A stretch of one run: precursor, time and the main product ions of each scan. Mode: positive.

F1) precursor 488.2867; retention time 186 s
110.0713	7
168.1023	2
178.0976	24
179.1010	2
180.1020	3
184.1081	9
196.1081	100
197.1116	9
345.1445	3
488.2870	20

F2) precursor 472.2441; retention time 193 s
124.0757	6
168.0656	6
180.1020	100
181.1054	10
303.1697	26
304.1731	5
347.1605	25
348.1636	6
472.2433	4

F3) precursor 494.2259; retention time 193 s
81.0701	3
95.0856	3
107.0856	2
109.1014	3
121.1013	2
145.1012	2
146.0581	4
147.0657	8
180.1019	7
184.0738	3
191.0554	5
202.0840	100
203.0876	11
206.0815	3
313.1515	4
325.1522	9
369.1422	7
494.2263	60

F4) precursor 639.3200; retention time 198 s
70.0656	4
83.0857	3
86.0965	6
127.8640	3
168.1024	4
180.1021	48
212.0662	57
213.0687	4
224.0663	71
225.0711	6
269.7644	4
293.1354	4
301.1553	4
305.1867	4
337.1484	4
343.1643	3
344.1718	4
345.1548	100
346.1591	15
389.1452	54
390.1493	13
427.7579	3
450.3352	4
470.2433	23
486.7139	3
514.2296	51
515.2319	14
639.3143	19

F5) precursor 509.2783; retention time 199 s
81.0700	3
95.0856	2
109.1012	3
126.0918	3
144.0809	25
145.0844	2
168.1020	12
180.1020	100
181.1056	10
206.0811	3
217.0977	10
293.1852	6
305.1859	7

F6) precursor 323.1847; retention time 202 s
55.0547	15
71.0496	21
81.0702	18
83.0857	15
91.0543	16
93.0699	26
95.0857	25
105.0699	14
107.0858	20
109.0650	18
113.0598	31
121.1010	17
126.0914	27
131.0854	23
135.0801	13
137.0599	27
145.1007	14
149.0964	16
159.1174	17
168.1021	18
171.1167	13
180.1015	25
213.1637	14
259.1690	16
269.1534	13
287.1634	25
305.1740	34
323.1828	100

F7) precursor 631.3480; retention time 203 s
180.1019	18
181.1054	4
202.0839	13
303.1692	5
304.1729	4
327.1679	100
328.1716	18

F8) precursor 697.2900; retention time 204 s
70.0656	2
134.0963	16
166.0863	15
180.1020	31
181.1045	2
201.0913	5
202.0843	3
228.0302	30
237.1644	2
269.1899	9
283.1692	10
305.1853	5
315.1968	3
323.1379	5
327.1679	7
329.1745	8
347.1847	7
351.2173	2
361.1209	8
375.0968	9
393.1080	16
394.1116	2
405.1096	100
406.1128	18

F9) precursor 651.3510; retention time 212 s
148.0738	21
180.1020	28
181.1051	3
182.1177	19
202.0839	100
203.0872	9
238.0749	23
247.1811	3
251.1797	5
256.0851	3
273.0762	13
283.1786	4
297.1844	4
307.2006	13
319.1885	21
327.1676	81
328.1717	18
329.1835	98
330.1870	19
331.1604	4
343.1645	3
345.1552	65
346.1610	9
363.1595	43
364.1611	4
381.1691	11
484.3179	4
651.3434	14

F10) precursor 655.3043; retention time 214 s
124.0759	6
180.1020	75
181.1057	8
269.1151	6
303.1689	16
304.1723	3
329.1833	59
330.1891	11
345.1437	12
349.1084	100
350.1118	16
363.1555	10

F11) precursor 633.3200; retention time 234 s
81.0699	2
95.0855	2
135.1171	2
147.1162	2
148.0743	8
164.0708	2
166.0861	7
173.1329	2
180.1021	14
202.0838	10
221.9132	2
254.1528	3
297.1563	14
299.1381	3
315.1673	100
316.1701	18
317.2111	4
341.1483	3
355.2649	4
383.1284	20
401.1366	12
508.2101	9
633.3267	18

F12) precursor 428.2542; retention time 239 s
81.0701	2
95.0856	3
107.0856	2
109.1012	2
124.0758	7
136.1121	100
137.1156	9
150.0550	3
259.1804	51
260.1837	9
303.1698	36
304.1732	7
428.2526	3

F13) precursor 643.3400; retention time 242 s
55.0548	3
124.0760	3
126.0914	8
162.0911	8
166.0863	10
168.1021	8
180.1020	82
181.1055	8
206.0817	11
208.0968	3
262.1068	6
280.1177	9
293.1861	2
303.1357	4
303.1699	100
304.1729	19
305.1865	3
308.1126	9
331.1640	3
333.1807	3
343.1664	3
373.1741	4
400.2238	10
415.1862	2
421.3890	2
433.1973	26
434.2003	3
610.6567	2

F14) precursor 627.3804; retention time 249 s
83.0857	2
126.0914	6
150.0915	13
180.1021	43
181.1055	4
192.1020	73
193.1055	7
210.1127	100
211.1161	10
305.1859	3
317.1855	10
335.1964	40
336.1997	8

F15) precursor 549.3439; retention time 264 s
126.0913	2
132.0808	2
134.0965	21
180.1020	100
181.1053	9
257.1647	30
258.1679	4
305.1851	4

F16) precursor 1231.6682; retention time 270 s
180.1019	3
224.0596	10
242.0698	3
331.1321	14
343.1343	2
349.1437	100
350.1469	11
361.1433	3
367.1542	28
368.1577	4
372.1589	3
385.1437	9
456.2171	8
510.2274	11
511.2308	2
635.3122	5

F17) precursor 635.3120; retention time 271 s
164.0472	6
180.1019	20
206.0488	3
224.0596	19
236.0587	2
242.0704	6
254.0700	5
331.1364	21
332.1384	3
343.1411	11
344.1440	2
349.1436	100
350.1466	16
361.1439	3
367.1541	26
368.1569	4
372.1584	4
385.1439	9
456.2176	10
457.2199	2
510.2280	16
511.2305	5
635.3146	8

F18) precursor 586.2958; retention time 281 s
81.0700	3
95.0855	3
98.0602	5
109.0284	3
109.1014	2
126.0550	16
138.0550	100
139.0587	6
144.0656	21
168.0656	37
180.1020	20
186.0762	33
204.0869	55
205.0894	5
285.2424	3

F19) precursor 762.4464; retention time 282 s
83.0857	4
126.0914	7
134.0961	3
166.0865	12
178.0860	4
180.1021	94
181.1051	7
305.1857	6
344.1736	3
345.1810	46
346.1844	10
470.2651	100
471.2683	27

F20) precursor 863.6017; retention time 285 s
413.2666	100
414.2699	23
471.3079	3
472.3117	3
473.3239	11
474.3299	3

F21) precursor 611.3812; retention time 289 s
126.0915	3
180.1020	53
181.1055	5
194.1177	100
195.1211	10
285.2421	3
305.1854	4
319.2015	6

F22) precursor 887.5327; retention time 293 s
126.0911	3
134.0966	3
166.0863	12
178.0865	2
180.1020	100
181.1053	9
231.1497	4
273.1597	7
289.1544	2
291.1702	7
299.2578	5
301.1547	4
303.1698	22
304.1741	3
305.1853	16
306.1884	3
345.1798	3
583.3492	2

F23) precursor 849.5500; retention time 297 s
57.0704	5
71.0858	5
81.0701	2
85.1013	3
95.0855	4
98.9842	3
109.1012	3
155.0104	10
211.2055	2
285.2420	100
286.2454	15
421.2350	12
422.2383	3

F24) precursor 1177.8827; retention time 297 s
81.0700	3
121.1012	2
135.1168	5
147.1168	3
149.1325	3
161.1325	3
163.1482	2
175.1481	3
181.1223	2
189.1636	3
195.1378	4
201.1637	2
203.1795	2
215.1796	6
221.1538	4
229.1949	3
243.2107	4
247.1690	3
261.1847	2
275.2002	2
321.2574	4
339.2684	11
357.2791	100
358.2823	18
375.2893	6

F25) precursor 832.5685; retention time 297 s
57.0704	2
62.0605	28
81.0701	2
95.0855	3
155.0105	5
216.0638	2
268.2634	7
299.2576	100
300.2609	17
379.2249	6
422.2667	21
423.2700	4
440.2773	31
441.2807	6

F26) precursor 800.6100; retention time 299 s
107.0856	2
109.1012	2
121.1012	4
133.1017	2
135.1167	3
147.1170	3
149.0962	3
159.1172	3
180.1022	8
213.1636	4
241.1590	3
319.2423	8
337.2525	36
338.2562	10
339.2653	4
355.2635	100
356.2668	30
357.2791	21
358.2812	5
373.2740	61
374.2776	20
408.3111	68
409.3145	20

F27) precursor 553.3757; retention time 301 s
126.0913	4
136.1121	37
137.1157	3
180.1020	100
181.1054	10
261.1960	10
305.1852	6

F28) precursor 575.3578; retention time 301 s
67.0546	2
69.0702	3
81.0700	4
93.0700	3
95.0856	4
101.0711	3
107.0855	3
109.1011	3
119.0854	2
139.1119	4
148.0733	34
149.0963	2
167.1066	5
185.1167	2
187.1112	3
202.0839	100
203.0871	8
283.1777	3
315.1672	52
316.1696	10
327.1679	33
328.1716	7
575.3570	10

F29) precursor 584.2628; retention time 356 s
211.0865	3
227.1181	6
269.1038	3
271.1075	3
271.1438	3
286.1307	28
287.1343	4
299.1385	100
300.1418	12
584.2628	4

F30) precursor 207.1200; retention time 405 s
73.0651	9
83.0606	15
84.0447	3
115.9641	15
124.0870	26
125.0711	5
133.9746	4
148.0869	23
149.0711	17
150.0660	5
164.1180	2
165.1136	100
166.0977	32
166.1185	7
167.0807	2
190.0972	6

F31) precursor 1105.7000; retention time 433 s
90.9767	100
158.9642	60
184.0244	18
226.0359	14
226.9517	39
729.2356	2
843.5357	2

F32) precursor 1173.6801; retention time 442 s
90.9766	90
158.9639	75
226.9517	100
242.1851	8
260.2403	6
302.7293	6
471.4674	6
513.0206	7

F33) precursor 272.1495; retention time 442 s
64.9778	5
90.9768	2
124.0868	7
125.0714	2
135.0026	15
148.0868	8
149.0706	3
160.9990	1
162.9979	16
184.8898	2
189.1140	2
190.0975	5
196.0925	1
197.7795	1
213.1138	2
214.0969	2
214.1343	2
217.9858	2
230.0906	1
230.1402	44
231.1233	23
231.1435	3
232.0688	14
232.1257	1
272.1501	100

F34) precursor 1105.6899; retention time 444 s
90.9767	100
158.9641	73
184.0248	11
226.0347	17
226.9519	40
265.9187	2
423.8463	2
566.1146	3
621.7399	3
663.9355	3

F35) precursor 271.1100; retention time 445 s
64.9776	4
90.9767	19
124.0867	24
135.0027	84
140.1317	3
148.0867	18
149.0709	6
162.9978	59
184.8891	7
189.1130	7
200.9085	3
213.1132	5
225.1101	7
228.1503	3
230.0907	6
230.1404	100
231.1243	45

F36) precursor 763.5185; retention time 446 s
59.0609	35
60.0449	11
101.0710	100
102.0741	3

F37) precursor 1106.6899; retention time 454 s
62.0062	2
90.9767	100
158.9643	63
184.0248	5
226.0352	4
226.9521	34
374.9059	2
583.5475	3
608.0369	2
791.0663	3

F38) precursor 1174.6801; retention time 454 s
61.0816	6
90.9766	100
158.9643	94
226.9517	96
281.9159	7
289.0858	7
696.1395	7
703.0206	9

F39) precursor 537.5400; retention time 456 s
73.0470	3
91.0574	4
167.0559	13
216.9264	3
281.0515	3
281.2946	30
282.2778	100
283.2827	23
299.0607	24
299.3046	28
300.0608	11
537.5354	3

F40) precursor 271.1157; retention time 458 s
57.0706	2
64.9778	3
71.0858	2
90.9765	10
124.0867	9
133.8221	2
135.0028	52
148.0868	8
149.0710	7
162.9977	28
184.8885	3
189.1143	2
195.1368	2
213.1126	2
225.1110	3
230.1404	63
231.1245	23
245.1565	2
271.1151	100

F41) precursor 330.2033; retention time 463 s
57.9353	9
83.0605	7
124.0870	73
125.0713	5
125.0904	5
148.0870	12
165.1136	60
166.0976	16
182.8886	14
199.8914	6
204.8728	21
207.1242	91
208.1274	11
208.8840	11
217.9019	5
222.8831	8
226.8772	47
236.8777	10
240.8942	5
244.8889	43
248.8629	6
254.8888	5
264.8725	30
265.8740	7
266.8731	100
282.8829	12
284.8834	63
289.8883	7

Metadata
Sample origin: Rattus norvegicus
MS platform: Q Exactive
This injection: material: feces
Data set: ONR RatStudy
